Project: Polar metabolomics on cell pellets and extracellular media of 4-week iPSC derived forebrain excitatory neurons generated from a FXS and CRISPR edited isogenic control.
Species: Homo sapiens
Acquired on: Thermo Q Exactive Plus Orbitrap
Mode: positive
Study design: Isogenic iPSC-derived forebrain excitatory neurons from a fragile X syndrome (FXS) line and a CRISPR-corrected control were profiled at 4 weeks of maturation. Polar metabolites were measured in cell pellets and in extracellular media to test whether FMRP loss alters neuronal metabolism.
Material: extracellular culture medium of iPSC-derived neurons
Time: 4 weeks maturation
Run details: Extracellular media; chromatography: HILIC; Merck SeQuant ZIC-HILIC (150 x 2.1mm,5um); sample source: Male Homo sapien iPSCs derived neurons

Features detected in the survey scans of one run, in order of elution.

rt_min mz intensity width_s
12.68 254.175 5.6e4 15
12.68 150.027 5.0e4 9
12.68 123.067 4.4e4 17
12.68 200.128 4.3e4 30
12.68 141.091 4.3e4 25
12.70 83.061 7.3e5 22
12.70 315.039 6.0e4 32
12.70 181.097 5.7e4 128
12.70 205.086 5.4e4 160
12.73 137.082 6.3e4 49
12.73 383.218 4.5e4 12
12.75 271.144 9.8e4 30
12.75 708.511 5.3e4 20
12.75 281.164 4.9e4 26
12.75 185.165 4.1e4 33
12.75 197.092 3.9e4 16
12.75 121.076 3.4e4 9
12.78 143.118 4.6e4 91
12.78 337.033 4.4e4 7
12.78 389.345 4.0e4 22
12.78 105.034 3.8e4 10
12.78 333.017 3.7e4 10
12.80 99.092 1.7e5 43
12.80 129.074 5.1e4 15
12.82 139.018 5.8e5 17
12.82 104.071 5.2e5 77
12.82 175.108 1.5e5 25
12.82 168.113 4.6e4 20
12.85 223.955 6.1e4 16
12.85 185.184 5.3e4 23
12.85 226.180 5.0e4 59
12.85 99.100 4.8e4 9
12.85 115.051 4.5e4 35
12.85 75.058 4.5e4 23
12.85 272.186 4.4e4 10
12.85 398.265 4.0e4 12
12.85 200.165 4.0e4 6
12.87 70.066 5.0e5 17
12.87 195.088 6.3e4 39
12.87 313.176 5.7e4 13
12.87 145.170 5.0e4 10
12.87 183.113 5.0e4 54
12.87 284.207 4.5e4 7
12.87 126.103 3.5e4 17
12.87 252.159 3.3e4 10
12.90 117.091 5.3e4 22
12.90 163.098 5.0e4 30
12.92 175.110 3.3e5 23
12.92 175.103 1.0e5 6
12.92 159.169 5.6e4 23
12.92 134.072 5.4e4 49
12.92 159.100 4.0e4 22
12.94 175.135 1.2e5 10
12.94 164.082 5.8e4 20
12.94 160.902 4.1e4 16
12.94 200.238 3.9e4 48
12.97 295.078 7.1e4 20
12.97 209.165 4.8e4 28
12.99 175.125 3.2e5 28
12.99 396.227 2.3e5 23
12.99 339.042 6.9e4 23
12.99 218.984 4.3e4 30
12.99 139.098 4.2e4 14
12.99 217.191 4.0e4 10
12.99 105.070 3.9e4 9
13.02 184.074 5.4e4 16
13.02 212.128 4.5e4 14
13.02 192.139 4.5e4 28
13.02 94.046 3.9e4 13
13.04 158.093 6.8e5 28
13.04 371.213 2.5e5 14
13.04 213.075 1.8e5 22
13.04 180.136 1.5e5 22
13.04 393.194 1.1e5 13
13.04 203.184 7.0e4 57
13.04 254.092 6.6e4 29
13.04 400.244 6.5e4 10
13.04 286.958 6.0e4 165
13.04 186.149 5.9e4 75
13.04 317.047 5.7e4 20
13.04 232.118 3.7e4 16
13.04 214.108 3.5e4 14
13.04 222.149 3.5e4 17
13.04 188.107 3.3e4 17
13.07 130.098 7.5e5 29
13.07 219.109 7.0e5 20
13.07 349.231 3.8e5 14
13.07 157.109 1.7e5 25
13.07 235.057 1.3e5 23
13.07 415.176 8.4e4 16
13.07 173.092 5.7e4 45
13.07 170.081 5.7e4 13
13.07 392.226 5.3e4 13
13.07 115.070 5.3e4 12
13.07 254.175 4.8e4 28
13.07 209.139 4.6e4 12
13.07 215.158 4.1e4 22
13.09 175.111 6.7e5 22
13.09 70.066 5.6e5 13
13.09 179.090 1.5e5 22
13.09 259.075 1.1e5 28
13.09 175.098 1.1e5 17
13.09 203.121 9.5e4 16
13.09 114.103 8.9e4 28
13.09 162.113 8.0e4 38
13.09 368.196 7.7e4 17
13.09 123.092 6.3e4 182
13.09 238.180 5.8e4 32
13.09 153.077 5.1e4 12
13.09 171.146 4.9e4 10
13.09 201.135 4.1e4 13
13.09 182.137 4.1e4 14
13.11 175.113 5.7e5 19
13.11 194.085 3.4e5 164
13.11 317.060 1.4e5 25
13.11 132.077 1.4e5 39
13.11 175.044 9.3e4 22
13.11 286.310 7.7e4 136
13.11 197.129 5.7e4 155
13.11 114.105 5.3e4 23
13.11 213.094 4.8e4 12
13.11 393.182 4.2e4 17
13.11 189.123 3.9e4 10
13.14 238.115 2.2e5 22
13.14 237.081 1.5e5 28
13.14 325.047 1.0e5 26
13.14 277.073 8.8e4 23
13.14 167.154 7.2e4 91
13.14 198.128 6.0e4 200
13.14 311.269 5.9e4 9
13.14 180.074 5.5e4 17
13.14 339.030 5.0e4 10
13.14 408.188 3.8e4 9
13.16 241.065 1.3e5 23
13.16 276.074 6.6e4 30
13.16 290.269 6.2e4 110
13.16 174.149 5.7e4 100
13.16 133.076 5.2e4 51
13.16 182.118 5.0e4 205
13.16 108.045 4.0e4 7
13.19 84.064 6.3e4 44
13.19 228.123 4.4e4 7
13.21 175.104 6.9e4 13
13.21 313.176 4.5e4 13
13.21 209.154 4.3e4 10
13.21 241.180 4.3e4 59
13.21 200.128 4.2e4 16
13.21 110.097 4.1e4 14
13.23 326.280 5.0e4 65
13.23 149.096 4.7e4 16
13.23 108.056 4.3e4 12
13.23 75.064 4.2e4 14
13.26 175.136 5.0e4 7
13.26 121.084 4.7e4 46
13.26 200.165 4.5e4 78
13.26 191.180 4.2e4 20
13.26 123.117 3.7e4 12
13.28 83.050 3.7e4 51
13.31 112.087 7.6e5 90
13.31 180.904 7.9e4 83
13.31 195.113 4.5e4 43
13.31 153.077 3.2e4 12
13.33 70.066 5.0e5 10
13.33 122.060 4.7e4 9
13.33 284.186 4.1e4 13
13.36 183.113 5.0e4 17
13.36 99.100 3.3e4 20
13.38 285.200 5.2e4 35
13.40 170.093 3.9e4 13
13.43 97.065 5.0e4 47
13.43 271.143 4.5e4 19
13.43 170.081 4.4e4 90
13.43 193.123 4.0e4 12
13.43 358.234 3.9e4 10
13.43 132.056 3.8e4 12
13.45 189.135 1.4e5 19
13.45 217.950 6.8e4 113
13.45 150.055 5.4e4 36
13.45 251.160 4.7e4 32
13.45 106.053 4.6e4 12
13.45 281.164 4.3e4 13
13.48 242.999 4.5e4 54
13.48 140.959 4.1e4 28
13.50 104.071 4.7e5 16
13.50 194.154 3.9e4 20
13.52 139.018 6.5e5 9
13.52 280.169 6.8e4 41
13.52 195.974 5.7e4 156
13.52 209.190 4.3e4 20
13.52 115.070 4.3e4 7
13.52 185.129 3.8e4 9
13.55 309.227 5.2e4 172
13.55 111.075 3.5e4 10
13.57 311.269 4.9e4 60
13.57 71.069 4.6e4 57
13.57 182.081 3.7e4 41
13.57 106.053 3.7e4 7
13.60 141.051 1.1e5 175
13.60 143.118 4.6e4 41
13.60 195.138 4.0e4 39
